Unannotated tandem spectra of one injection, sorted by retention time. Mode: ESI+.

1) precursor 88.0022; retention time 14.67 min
mass Int.
74.9339 0.500
78.0000 0.700
85.0055 0.500
87.9994 1.000

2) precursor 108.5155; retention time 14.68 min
mass Int.
76.9943 0.097
87.0027 0.412
88.0005 0.079
89.0046 0.076
96.0080 0.259
97.0087 0.326
98.0122 1.000
98.9471 0.068
102.8873 0.047
106.0106 0.094

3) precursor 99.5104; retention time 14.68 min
mass Int.
77.9986 0.069
78.9984 0.106
80.0009 0.052
88.0019 0.497
88.9995 0.231
96.9288 0.035
97.0073 1.000
98.0057 0.223

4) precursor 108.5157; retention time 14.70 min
mass Int.
76.9982 0.064
77.9994 0.334
80.9299 0.177
82.9952 0.094
86.0052 0.168
87.0023 1.000
87.0329 0.033
89.0131 0.110
90.9384 0.052
91.0691 0.058
95.8976 0.086
96.0072 0.812
97.0048 0.135
98.0122 0.260
98.9376 0.055
99.9419 0.077
105.0121 0.138
106.0106 0.072

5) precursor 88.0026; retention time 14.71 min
mass Int.
76.7859 0.099
78.0004 0.374
86.0067 1.000

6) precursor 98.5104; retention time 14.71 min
mass Int.
77.9963 0.089
87.0022 1.000
88.0030 0.332
88.0251 0.031
90.9437 0.094
96.0076 0.603
97.0072 0.340

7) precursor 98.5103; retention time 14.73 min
mass Int.
87.0024 1.000
88.0027 0.135
88.0210 0.031
89.0023 0.041
90.9458 0.049
92.9448 0.038
96.0072 0.716
97.0080 0.200

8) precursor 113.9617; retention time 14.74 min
mass Int.
82.9929 0.054
89.9982 0.031
90.9454 0.602
90.9989 0.142
91.9981 0.047
99.0038 0.028
100.9403 0.150
102.0073 0.049
108.0124 0.020
108.9582 0.083
113.9615 1.000

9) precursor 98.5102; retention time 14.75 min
mass Int.
77.9974 0.054
86.0032 0.034
87.0023 1.000
88.0021 0.158
96.0064 0.538
97.0079 0.251

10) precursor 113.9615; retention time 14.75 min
mass Int.
89.9632 0.031
90.9458 0.587
91.0022 0.020
91.9974 0.031
100.0057 0.034
100.9410 0.209
104.0113 0.018
108.9571 0.073
113.9616 1.000

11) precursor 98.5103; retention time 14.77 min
mass Int.
77.9961 0.060
86.0033 0.052
87.0023 1.000
88.0034 0.186
88.0225 0.074
89.9565 0.036
95.0085 0.051
96.0076 0.728
96.0759 0.033
97.0090 0.140

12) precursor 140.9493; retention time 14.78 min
mass Int.
74.9486 0.059
82.0251 0.093
84.9575 0.036
88.9334 0.036
90.9387 0.043
96.9720 0.027
97.9639 0.068
98.9748 0.109
101.9386 0.041
102.9683 0.050
108.9590 0.079
109.0482 0.075
112.9566 0.100
113.9617 0.245
115.9759 0.023
116.9842 0.100
117.9326 0.036
119.9488 0.041
120.9547 0.038
125.9601 0.070
126.9681 0.043
128.9501 0.102
128.9699 0.020
131.0327 0.036
131.9483 0.029
131.9722 0.034
132.9605 0.072
134.9818 0.057
135.9817 0.041
136.9830 0.025
138.9435 0.020
139.0372 0.057
140.9488 1.000

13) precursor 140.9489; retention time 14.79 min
mass Int.
85.9468 0.058
88.9313 0.037
90.9429 0.116
97.9657 0.058
97.9924 0.087
98.9463 0.033
98.9730 0.276
99.9551 0.062
108.9547 0.040
112.9450 0.052
112.9740 0.056
115.9596 0.033
116.9849 0.081
117.9290 0.037
118.9385 0.091
126.9602 0.050
127.9318 0.040
128.9465 0.085
128.9776 0.035
129.9774 0.033
132.9653 0.054
140.9491 1.000

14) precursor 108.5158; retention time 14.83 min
mass Int.
77.9965 0.121
79.0166 0.060
86.0032 0.183
87.0020 1.000
88.0232 0.081
89.0002 0.058
90.9442 0.030
95.0084 0.064
96.0083 0.226
97.0279 0.279
97.9955 0.053
98.0170 0.079
99.9472 0.032
106.0293 0.087

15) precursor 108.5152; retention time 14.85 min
mass Int.
77.9965 0.189
86.0049 0.235
87.0012 1.000
88.9565 0.075
95.0098 0.100
96.0079 0.172
97.0242 0.106
99.9469 0.066
105.0120 0.033
106.0136 0.031
106.0321 0.094

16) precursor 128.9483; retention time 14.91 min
mass Int.
78.9948 0.057
88.9460 0.090
97.0074 0.098
99.9513 0.086
105.0097 0.094
106.9389 0.122
108.9592 0.098
118.0297 0.114
118.9376 0.139
118.9617 0.090
126.0175 0.269
128.9493 1.000

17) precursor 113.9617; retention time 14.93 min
mass Int.
90.9456 0.496
91.9470 0.018
100.9412 0.110
108.9557 0.116
113.9614 1.000

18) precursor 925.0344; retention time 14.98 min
mass Int.
245.9310 0.032
247.9301 0.046
319.9307 0.046
321.9290 0.071
433.9429 0.030
543.9528 0.038
545.9479 0.035
565.9620 0.109
677.9781 0.130
789.9910 0.155
922.0090 1.000
923.0123 0.185

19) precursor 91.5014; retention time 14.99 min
mass Int.
77.9971 0.157
78.9961 0.034
82.9938 0.036
86.0056 0.051
87.0022 1.000
88.0027 0.045
89.0007 0.037
89.9367 0.056

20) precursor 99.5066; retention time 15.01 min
mass Int.
77.9974 0.216
86.0058 0.085
87.0026 1.000
88.0023 0.154
88.9988 0.035
90.9462 0.075
96.0088 0.180
97.0075 0.116

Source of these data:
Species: Citrus sinensis
Acquired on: maXis 4G
Sample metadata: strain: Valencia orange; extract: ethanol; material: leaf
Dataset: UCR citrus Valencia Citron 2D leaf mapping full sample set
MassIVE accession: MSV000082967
